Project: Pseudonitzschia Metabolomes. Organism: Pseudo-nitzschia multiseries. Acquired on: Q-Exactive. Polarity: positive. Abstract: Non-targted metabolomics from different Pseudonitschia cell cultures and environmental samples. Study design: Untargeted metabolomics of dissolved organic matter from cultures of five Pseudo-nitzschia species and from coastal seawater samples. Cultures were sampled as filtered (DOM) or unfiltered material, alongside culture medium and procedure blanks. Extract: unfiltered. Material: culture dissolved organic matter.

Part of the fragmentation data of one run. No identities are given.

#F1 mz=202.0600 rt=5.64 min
111.0805 (4) 172.0161 (10) 187.0396 (93) 202.0631 (100)

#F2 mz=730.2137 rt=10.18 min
86.0966 (16) 104.1071 (10) 125.0000 (9) 184.0736 (100)

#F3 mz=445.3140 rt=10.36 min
91.0545 (2) 93.0702 (2) 95.0854 (2) 97.0647 (1) 107.0857 (1)
109.1011 (2) 121.1015 (2) 123.0807 (2) 131.0857 (1) 445.3118 (100)

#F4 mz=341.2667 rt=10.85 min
86.0602 (1) 103.0869 (1) 281.1899 (1) 296.2945 (22) 341.2669 (100)

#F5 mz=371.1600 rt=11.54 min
81.0702 (1) 89.9319 (1) 91.0570 (1) 285.0099 (1) 290.1697 (1)
325.3302 (6) 326.3325 (30) 355.0687 (1) 371.1636 (100)

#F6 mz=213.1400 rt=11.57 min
113.0166 (2) 129.0480 (19) 131.0271 (5) 145.0430 (32) 147.0220 (3)
179.1005 (6) 195.0945 (1) 195.1316 (20) 197.1107 (9) 213.1422 (100)

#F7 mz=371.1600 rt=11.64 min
86.0965 (3) 325.3294 (22) 326.3328 (100) 371.1635 (82)

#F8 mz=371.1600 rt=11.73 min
325.3298 (22) 326.3328 (100) 371.1635 (59)

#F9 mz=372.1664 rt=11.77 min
88.0759 (27) 106.0866 (5) 283.2632 (100) 311.2946 (11) 326.3335 (17)
327.3355 (51) 372.1669 (100)

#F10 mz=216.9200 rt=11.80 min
80.9481 (100) 90.9768 (29) 107.9669 (3)

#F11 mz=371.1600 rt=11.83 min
325.3297 (20) 326.3329 (100) 371.1635 (26)

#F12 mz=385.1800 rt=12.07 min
324.3264 (100) 385.1789 (45)

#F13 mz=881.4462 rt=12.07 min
198.9657 (2) 270.9853 (23) 288.9965 (2) 301.9970 (2) 329.0281 (26)
347.1977 (12) 418.0230 (3) 579.2218 (44) 629.2358 (17) 881.4458 (100)

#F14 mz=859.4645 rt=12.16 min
78.9370 (2) 134.8783 (3) 155.1048 (2) 230.9947 (3) 309.2402 (5)
325.2127 (3) 349.2336 (11) 399.2522 (14) 633.4506 (100) 730.4305 (3)

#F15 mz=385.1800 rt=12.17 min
324.3263 (100) 385.1791 (57)

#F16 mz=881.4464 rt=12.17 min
198.9639 (2) 270.9851 (15) 288.9948 (3) 297.1808 (3) 329.0287 (29)
347.1971 (9) 430.2853 (3) 579.2223 (61) 629.2379 (23) 881.4468 (100)

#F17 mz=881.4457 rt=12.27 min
270.9864 (14) 286.9795 (3) 297.1799 (7) 329.0280 (30) 347.1970 (8)
491.2624 (3) 579.2215 (40) 629.2365 (25) 745.4882 (29) 881.4479 (100)

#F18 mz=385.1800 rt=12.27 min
324.3264 (100) 385.1794 (40)

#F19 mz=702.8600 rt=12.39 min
90.9768 (36) 158.9644 (52) 221.1541 (3) 226.9520 (100) 294.9397 (6)
362.9277 (19) 430.9153 (4) 611.2776 (3)

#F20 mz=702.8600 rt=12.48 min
90.9768 (39) 158.9644 (50) 226.9520 (100) 294.9387 (4) 362.9272 (17)
430.9120 (4) 611.2734 (2)

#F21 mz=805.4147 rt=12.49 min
101.0712 (11) 270.9863 (5) 273.1802 (3) 295.1657 (9) 329.0264 (18)
412.3218 (3) 555.2204 (26) 577.2039 (24) 636.2634 (3) 805.4144 (100)

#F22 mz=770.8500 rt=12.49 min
90.9768 (35) 158.9644 (47) 226.9520 (100) 294.9393 (3) 362.9266 (23)
430.9156 (8)

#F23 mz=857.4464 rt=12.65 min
198.9654 (3) 270.9862 (14) 273.1812 (3) 286.9812 (1) 288.9970 (4)
329.0279 (23) 347.1969 (8) 555.2221 (51) 629.2371 (16) 857.4467 (100)

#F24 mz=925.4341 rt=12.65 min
270.9867 (14) 329.0272 (15) 347.1976 (6) 555.2216 (30) 629.2370 (12)
857.4476 (100)

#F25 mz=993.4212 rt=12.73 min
148.9257 (9) 270.9856 (9) 329.0291 (13) 345.0247 (11) 347.1958 (3)
555.2228 (32) 629.2356 (8) 721.4823 (4) 789.8227 (2) 857.4465 (100)

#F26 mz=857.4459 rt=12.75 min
198.9655 (3) 228.9766 (2) 270.9860 (16) 273.1794 (5) 288.9964 (4)
329.0278 (24) 347.1957 (6) 555.2220 (48) 629.2377 (18) 857.4469 (100)

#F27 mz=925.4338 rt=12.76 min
270.9861 (10) 273.1811 (3) 329.0279 (14) 345.0243 (2) 347.1962 (5)
555.2220 (33) 629.2380 (13) 857.4470 (100)

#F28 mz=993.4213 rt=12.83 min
148.9263 (15) 232.9468 (8) 270.9862 (9) 329.0276 (16) 345.0231 (11)
347.1947 (2) 555.2231 (37) 629.2367 (15) 721.4858 (4) 857.4469 (100)

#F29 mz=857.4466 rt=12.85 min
198.9649 (2) 270.9860 (13) 273.1801 (3) 286.9810 (2) 288.9968 (4)
329.0279 (23) 347.1967 (6) 555.2219 (47) 629.2380 (16) 857.4470 (100)

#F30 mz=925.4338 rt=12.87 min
270.9863 (9) 288.9971 (3) 329.0277 (14) 347.1968 (4) 555.2228 (32)
629.2371 (12) 857.4476 (100)
